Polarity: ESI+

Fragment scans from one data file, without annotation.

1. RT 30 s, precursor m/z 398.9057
S (> 50 %): 398.906

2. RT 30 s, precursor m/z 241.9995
S (> 50 %): 241.999

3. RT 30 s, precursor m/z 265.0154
S (> 50 %): 265.015

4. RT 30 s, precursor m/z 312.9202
S (> 50 %): 312.920

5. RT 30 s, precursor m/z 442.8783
S (> 50 %): 442.878

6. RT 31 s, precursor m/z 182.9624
S (> 50 %): 182.963

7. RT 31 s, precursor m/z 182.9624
S (> 50 %): 134.999, 162.994, 172.978
M (10–50 %): 113.964, 116.989, 144.983, 153.010
W (≤ 10 %): 72.938, 84.960, 86.993, 98.978, 126.973, 141.959, 154.967

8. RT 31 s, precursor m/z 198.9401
S (> 50 %): 198.940

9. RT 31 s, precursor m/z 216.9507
S (> 50 %): 216.951

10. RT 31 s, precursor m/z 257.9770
S (> 50 %): 257.977

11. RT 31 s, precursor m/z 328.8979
S (> 50 %): 328.898

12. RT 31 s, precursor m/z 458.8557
S (> 50 %): 458.856

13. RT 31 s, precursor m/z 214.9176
S (> 50 %): 214.918

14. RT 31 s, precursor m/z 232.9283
S (> 50 %): 232.928

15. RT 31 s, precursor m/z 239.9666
S (> 50 %): 239.967

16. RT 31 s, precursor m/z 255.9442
S (> 50 %): 255.944

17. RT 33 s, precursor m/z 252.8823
S (> 50 %): 219.026
M (10–50 %): 125.986, 151.035, 156.042, 214.917, 239.966, 249.045
W (≤ 10 %): 198.940, 216.950, 220.030, 221.024, 223.989, 236.905, 241.999

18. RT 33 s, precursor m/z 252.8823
S (> 50 %): 122.925
M (10–50 %): 74.090, 90.066, 175.979, 190.986, 193.992

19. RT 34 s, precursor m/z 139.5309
S (> 50 %): 98.976, 112.924
M (10–50 %): 56.011, 70.996

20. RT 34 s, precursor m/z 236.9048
S (> 50 %): 236.905

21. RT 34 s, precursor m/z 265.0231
S (> 50 %): 265.023

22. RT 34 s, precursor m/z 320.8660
S (> 50 %): 320.866

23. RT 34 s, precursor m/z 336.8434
S (> 50 %): 336.843

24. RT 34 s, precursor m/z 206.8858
S (> 50 %): 206.886

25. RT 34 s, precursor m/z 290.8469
S (> 50 %): 290.847

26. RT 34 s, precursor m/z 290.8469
S (> 50 %): 122.925
M (10–50 %): 206.886

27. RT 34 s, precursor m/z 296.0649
S (> 50 %): 293.063, 296.065
M (10–50 %): 292.055
W (≤ 10 %): 294.066

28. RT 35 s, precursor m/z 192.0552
S (> 50 %): 192.055

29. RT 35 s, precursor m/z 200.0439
S (> 50 %): 200.044

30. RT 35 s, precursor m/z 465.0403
S (> 50 %): 465.040

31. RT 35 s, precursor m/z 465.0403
S (> 50 %): 381.079
M (10–50 %): 122.925, 182.937, 242.958
W (≤ 10 %): 136.940, 138.138, 148.940, 166.951, 208.951, 212.947, 284.967, 302.979, 329.082, 419.034

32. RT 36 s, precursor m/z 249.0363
S (> 50 %): 249.036

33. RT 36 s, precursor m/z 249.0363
S (> 50 %): 129.003, 249.040
M (10–50 %): 101.009, 143.019, 147.014, 155.019, 159.014, 161.029, 173.030, 177.025, 189.024, 221.051
W (≤ 10 %): 98.976, 171.014

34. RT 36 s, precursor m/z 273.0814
S (> 50 %): 273.081

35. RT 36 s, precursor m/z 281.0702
S (> 50 %): 281.070

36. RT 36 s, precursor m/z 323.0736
S (> 50 %): 323.073

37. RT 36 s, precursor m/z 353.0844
S (> 50 %): 353.084

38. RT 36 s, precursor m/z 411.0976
S (> 50 %): 411.098

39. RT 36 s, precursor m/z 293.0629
S (> 50 %): 293.063

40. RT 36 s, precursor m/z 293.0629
S (> 50 %): 293.063
W (≤ 10 %): 75.011, 143.018, 173.029, 203.039, 251.045

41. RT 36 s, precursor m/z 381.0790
S (> 50 %): 381.079

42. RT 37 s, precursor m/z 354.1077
S (> 50 %): 354.108

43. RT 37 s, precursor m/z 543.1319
S (> 50 %): 543.132

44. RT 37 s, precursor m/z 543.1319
S (> 50 %): 543.132
W (≤ 10 %): 363.070, 381.078, 385.866, 441.822

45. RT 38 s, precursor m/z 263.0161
S (> 50 %): 263.016

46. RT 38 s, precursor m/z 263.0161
S (> 50 %): 143.019, 263.017
M (10–50 %): 129.004, 147.014, 155.018, 157.035, 161.029, 171.014, 173.029, 185.029, 189.024, 231.037
W (≤ 10 %): 159.014, 203.040

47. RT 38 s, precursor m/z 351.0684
S (> 50 %): 351.068

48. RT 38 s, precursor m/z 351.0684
S (> 50 %): 351.069
W (≤ 10 %): 55.460, 73.157, 73.161, 87.849, 92.463, 96.835, 100.300, 101.637, 101.668, 131.373, 265.836

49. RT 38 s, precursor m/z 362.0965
S (> 50 %): 362.097

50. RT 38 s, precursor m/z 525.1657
S (> 50 %): 525.166

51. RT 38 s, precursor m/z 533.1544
S (> 50 %): 533.154

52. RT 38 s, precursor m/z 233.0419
S (> 50 %): 233.042

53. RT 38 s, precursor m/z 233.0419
S (> 50 %): 143.019
M (10–50 %): 118.086, 131.965, 146.822, 161.029, 165.879, 233.043

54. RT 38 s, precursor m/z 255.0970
S (> 50 %): 255.097

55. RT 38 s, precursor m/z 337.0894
S (> 50 %): 337.089

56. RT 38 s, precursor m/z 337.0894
S (> 50 %): 337.088
M (10–50 %): 217.019
W (≤ 10 %): 70.987, 127.024, 145.034, 155.018, 171.013, 173.029, 193.122, 199.009, 229.019, 235.029, 247.029, 277.039

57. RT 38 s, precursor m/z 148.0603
S (> 50 %): 148.060
W (≤ 10 %): 144.065

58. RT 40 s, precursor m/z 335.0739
S (> 50 %): 335.074

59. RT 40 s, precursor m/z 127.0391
S (> 50 %): 127.039

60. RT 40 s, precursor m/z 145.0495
S (> 50 %): 145.050
